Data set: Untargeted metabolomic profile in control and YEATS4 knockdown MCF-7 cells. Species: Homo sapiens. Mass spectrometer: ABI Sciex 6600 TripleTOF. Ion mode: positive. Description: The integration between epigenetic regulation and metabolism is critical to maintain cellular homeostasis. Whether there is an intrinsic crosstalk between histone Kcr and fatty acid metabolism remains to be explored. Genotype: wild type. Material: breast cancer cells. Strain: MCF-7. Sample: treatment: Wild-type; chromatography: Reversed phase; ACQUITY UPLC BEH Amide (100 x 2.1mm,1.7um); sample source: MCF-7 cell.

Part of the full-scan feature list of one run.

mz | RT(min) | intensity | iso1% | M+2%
98.062 | 4.86 | 1.6e3 | - | -
260.134 | 4.86 | 1.4e3 | - | -
175.125 | 4.87 | 3.8e3 | - | -
217.114 | 4.87 | 1.6e3 | - | -
316.161 | 4.87 | 1.5e3 | - | -
401.267 | 4.87 | 1.4e3 | - | -
304.162 | 4.88 | 7.3e3 | - | -
342.110 | 4.88 | 3.4e3 | - | -
121.109 | 4.88 | 1.7e3 | - | -
457.178 | 4.88 | 1.4e3 | - | -
174.129 | 4.89 | 1.1e4 | - | -
172.066 | 4.89 | 8.9e3 | - | -
84.046 | 4.89 | 4.4e3 | - | -
255.155 | 4.89 | 1.8e3 | - | -
481.129 | 4.89 | 1.4e3 | - | -
215.146 | 4.90 | 3.3e3 | - | -
481.135 | 4.90 | 1.4e3 | - | -
300.132 | 4.91 | 1.0e4 | 14 | -
366.064 | 4.91 | 4.9e3 | - | -
322.116 | 4.91 | 1.5e3 | - | -
110.074 | 4.92 | 4.5e3 | - | -
156.081 | 4.92 | 3.2e3 | - | -
213.131 | 4.94 | 4.8e3 | - | -
338.090 | 4.94 | 3.3e3 | - | -
152.075 | 4.94 | 2.0e3 | - | -
293.075 | 4.94 | 1.9e3 | - | -
375.113 | 4.94 | 1.6e3 | - | -
348.184 | 4.94 | 1.5e3 | - | -
446.151 | 4.94 | 1.3e3 | 27 | -
102.094 | 4.95 | 6.8e3 | - | -
184.079 | 4.95 | 5.2e3 | - | -
275.182 | 4.95 | 1.7e3 | - | -
174.038 | 4.95 | 1.5e3 | - | -
803.369 | 4.96 | 2.7e3 | 83 | -
250.996 | 4.96 | 1.6e3 | - | -
784.389 | 4.96 | 1.3e3 | 94 | -
822.347 | 4.97 | 4.6e3 | 84 | -
841.324 | 4.97 | 1.7e3 | 76 | -
236.897 | 4.97 | 1.6e3 | - | -
227.147 | 4.98 | 2.8e3 | - | -
292.866 | 4.98 | 1.4e3 | - | -
298.824 | 4.99 | 1.7e3 | - | -
787.277 | 4.99 | 1.6e3 | - | -
376.803 | 5.02 | 9.5e3 | - | -
514.720 | 5.02 | 6.6e3 | 23 | -
714.651 | 5.02 | 2.7e3 | - | -
876.621 | 5.02 | 1.9e3 | - | -
695.665 | 5.02 | 1.6e3 | - | -
777.647 | 5.02 | 1.6e3 | - | -
286.115 | 5.03 | 6.0e3 | - | -
258.003 | 5.03 | 4.9e3 | - | -
350.910 | 5.03 | 3.9e3 | - | -
814.621 | 5.03 | 3.1e3 | - | -
295.959 | 5.03 | 2.0e3 | - | -
227.039 | 5.03 | 1.7e3 | - | -
696.663 | 5.03 | 1.6e3 | - | -
846.613 | 5.03 | 1.4e3 | - | -
472.806 | 5.04 | 1.4e4 | 11 | -
194.004 | 5.04 | 1.3e4 | - | -
392.922 | 5.04 | 8.8e3 | 10 | 34
474.786 | 5.04 | 7.0e3 | - | -
286.118 | 5.04 | 5.6e3 | - | -
512.741 | 5.04 | 5.4e3 | 26 | -
768.730 | 5.04 | 4.6e3 | - | -
812.636 | 5.04 | 4.2e3 | 36 | -
432.859 | 5.04 | 3.5e3 | - | -
628.828 | 5.04 | 3.1e3 | 32 | -
630.814 | 5.04 | 2.7e3 | 30 | -
566.731 | 5.04 | 2.6e3 | - | -
196.002 | 5.04 | 2.3e3 | - | -
345.939 | 5.04 | 2.3e3 | - | -
468.749 | 5.04 | 2.2e3 | - | -
208.021 | 5.04 | 1.8e3 | - | -
874.643 | 5.04 | 1.8e3 | - | -
693.694 | 5.04 | 1.8e3 | - | -
295.961 | 5.04 | 1.8e3 | - | -
242.088 | 5.04 | 1.7e3 | - | -
490.902 | 5.04 | 1.7e3 | - | -
681.668 | 5.04 | 1.7e3 | - | -
696.669 | 5.04 | 1.6e3 | - | -
1064.657 | 5.04 | 1.6e3 | - | -
744.662 | 5.04 | 1.6e3 | - | -
663.680 | 5.04 | 1.5e3 | - | -
974.606 | 5.04 | 1.4e3 | - | -
844.634 | 5.04 | 1.4e3 | - | -
274.863 | 5.05 | 1.4e4 | - | -
292.893 | 5.05 | 1.4e4 | - | -
570.785 | 5.05 | 1.3e4 | 12 | -
428.813 | 5.05 | 1.2e4 | - | -
528.869 | 5.05 | 1.1e4 | 14 | -
572.768 | 5.05 | 9.7e3 | 12 | -
180.877 | 5.05 | 8.0e3 | - | -
510.762 | 5.05 | 8.0e3 | - | -
670.751 | 5.05 | 7.7e3 | - | -
194.911 | 5.05 | 7.7e3 | - | -
668.768 | 5.05 | 7.4e3 | 17 | -
608.743 | 5.05 | 7.1e3 | - | -
666.788 | 5.05 | 7.0e3 | 14 | -
486.856 | 5.05 | 6.7e3 | - | -
526.794 | 5.05 | 6.6e3 | - | -
